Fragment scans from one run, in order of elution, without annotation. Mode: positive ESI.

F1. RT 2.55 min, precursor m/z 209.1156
m/z        INTENSITY
=====================
209.115    1.000
192.102    0.107
123.081    0.092
80.948     0.082
146.030    0.081
151.039    0.080
168.077    0.078
84.960     0.076
138.028    0.062
151.112    0.057
151.076    0.051
110.072    0.046

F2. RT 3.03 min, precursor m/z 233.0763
m/z        INTENSITY
=====================
233.076    1.000
99.081     0.109
97.065     0.105
88.022     0.063
123.080    0.063
162.969    0.057
57.975     0.050
96.971     0.049
125.830    0.049
195.073    0.049
90.035     0.047

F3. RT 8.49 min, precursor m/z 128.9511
m/z        INTENSITY
=====================
87.004     1.000
113.964    0.713
77.999     0.117
96.009     0.089
86.007     0.065
111.969    0.050

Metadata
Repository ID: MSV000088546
